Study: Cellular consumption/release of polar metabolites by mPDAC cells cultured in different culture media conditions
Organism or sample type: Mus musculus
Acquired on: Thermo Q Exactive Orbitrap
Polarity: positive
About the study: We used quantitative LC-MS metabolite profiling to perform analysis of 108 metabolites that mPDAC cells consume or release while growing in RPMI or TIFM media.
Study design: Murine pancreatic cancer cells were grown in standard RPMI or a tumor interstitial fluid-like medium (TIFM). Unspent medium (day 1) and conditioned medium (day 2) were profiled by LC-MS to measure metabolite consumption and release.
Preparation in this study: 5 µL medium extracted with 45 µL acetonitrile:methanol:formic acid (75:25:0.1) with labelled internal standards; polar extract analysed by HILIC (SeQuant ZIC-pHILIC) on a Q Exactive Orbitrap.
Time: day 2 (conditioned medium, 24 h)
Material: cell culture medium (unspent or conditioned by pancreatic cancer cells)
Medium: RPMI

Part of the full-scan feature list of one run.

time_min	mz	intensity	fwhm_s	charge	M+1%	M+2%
13.91	79.990	4.8e4	63	-	-	-
13.99	424.046	5.8e4	8	-	-	-
13.99	335.158	5.4e4	70	-	-	-
13.99	122.082	4.6e4	34	-	-	-
13.99	256.176	4.5e4	23	-	-	-
14.01	147.106	2.1e5	13	-	-	-
14.01	147.096	1.1e5	5	-	-	-
14.01	147.104	1.1e5	6	-	-	-
14.01	147.125	6.6e4	14	-	-	-
14.03	147.119	3.0e5	17	-	-	-
14.03	212.106	9.3e4	27	-	-	-
14.03	147.133	5.0e4	12	-	-	-
14.03	147.091	4.9e4	12	-	-	-
14.03	469.017	4.8e4	17	-	-	-
14.05	154.130	6.6e4	17	-	-	-
14.05	315.159	6.1e4	24	-	-	-
14.05	197.097	5.9e4	17	-	-	-
14.05	638.154	5.2e4	12	-	-	-
14.05	250.052	5.0e4	23	-	-	-
14.07	191.077	3.7e5	19	-	-	-
14.07	152.130	2.9e5	19	-	-	-
14.07	148.110	2.5e5	18	-	-	-
14.07	169.095	2.2e5	14	-	-	-
14.07	231.070	1.4e5	21	-	-	-
14.07	130.082	1.2e5	19	-	-	-
14.07	212.085	1.0e5	28	-	-	-
14.07	135.123	7.2e4	18	-	-	-
14.07	638.142	6.5e4	17	-	-	-
14.07	130.081	5.7e4	17	-	-	-
14.07	191.103	5.1e4	18	-	-	-
14.07	266.079	5.0e4	13	-	-	-
14.07	267.113	4.9e4	11	-	-	-
14.07	130.073	4.7e4	10	-	-	-
14.09	234.078	5.8e5	25	1	9	-
14.09	358.201	4.6e5	13	1	18	-
14.09	84.081	4.2e5	14	-	-	-
14.09	266.135	9.4e4	28	-	-	-
14.09	364.221	8.1e4	12	-	-	-
14.09	359.165	5.5e4	13	-	-	-
14.11	225.091	6.9e4	16	-	-	-
14.11	135.104	5.4e4	18	-	-	-
14.11	369.057	4.6e4	12	-	-	-
14.13	147.121	1.2e5	17	-	-	-
14.13	363.047	5.6e4	22	-	-	-
14.13	129.076	5.2e4	27	-	-	-
14.13	147.102	5.0e4	19	-	-	-
14.13	297.042	4.3e4	23	-	-	-
14.15	143.040	1.3e5	97	-	-	-
14.15	326.197	6.5e4	64	-	-	-
14.15	147.104	6.3e4	13	-	-	-
14.15	89.098	4.5e4	17	-	-	-
14.17	212.087	7.5e4	16	-	-	-
14.17	168.069	5.8e4	22	-	-	-
14.21	130.093	6.7e4	16	-	-	-
14.23	130.083	1.6e5	10	-	-	-
14.29	130.050	2.2e5	25	-	-	-
14.29	187.108	5.7e4	81	-	-	-
14.31	186.149	5.0e4	7	-	-	-
14.31	166.065	4.7e4	16	-	-	-
14.33	351.938	8.8e4	74	-	-	-
14.33	391.962	5.1e4	8	-	-	-
14.35	197.017	1.1e5	83	-	-	-
14.35	170.118	8.7e4	37	-	-	-
14.35	184.109	6.5e4	11	-	-	-
14.37	638.156	1.1e5	10	-	-	-
14.37	274.937	5.9e4	8	-	-	-
14.39	168.946	1.2e5	13	-	-	-
14.39	85.188	4.6e4	14	-	-	-
14.41	139.018	2.1e5	175	-	-	-
14.41	374.904	9.2e4	12	-	-	-
14.41	89.079	8.6e4	5	-	-	-
14.41	175.168	6.3e4	6	-	-	-
14.43	175.134	2.5e5	7	-	-	-
14.43	262.144	1.3e5	11	-	-	-
14.43	586.861	1.0e5	6	-	-	-
14.45	131.129	1.5e5	5	-	-	-
14.45	259.118	8.7e4	11	-	-	-
14.47	74.024	1.5e5	7	-	-	-
14.47	115.983	1.0e5	6	-	-	-
14.47	115.949	8.0e4	8	-	-	-
14.49	159.539	2.8e5	8	-	-	-
14.49	245.197	1.2e5	8	-	-	-
14.49	74.239	8.4e4	6	-	-	-
14.49	75.486	7.6e4	8	-	-	-
14.51	355.369	3.6e5	318	-	-	-
14.51	74.079	2.9e5	7	-	-	-
14.51	638.164	2.7e5	6	-	-	-
14.51	335.075	2.3e5	7	-	-	-
14.51	175.165	1.6e5	11	-	-	-
14.51	257.150	1.6e5	19	-	-	-
14.51	74.221	1.4e5	10	-	-	-
14.51	155.107	1.3e5	10	-	-	-
14.51	74.218	8.1e4	8	-	-	-
14.53	74.097	4.5e5	13	-	-	-
14.53	424.084	3.7e5	7	-	-	-
14.53	203.121	3.6e5	24	-	-	-
14.53	464.216	2.4e5	6	-	-	-
14.53	73.064	1.7e5	8	-	-	-
14.53	137.989	1.2e5	6	-	-	-
14.53	81.563	1.2e5	11	-	-	-
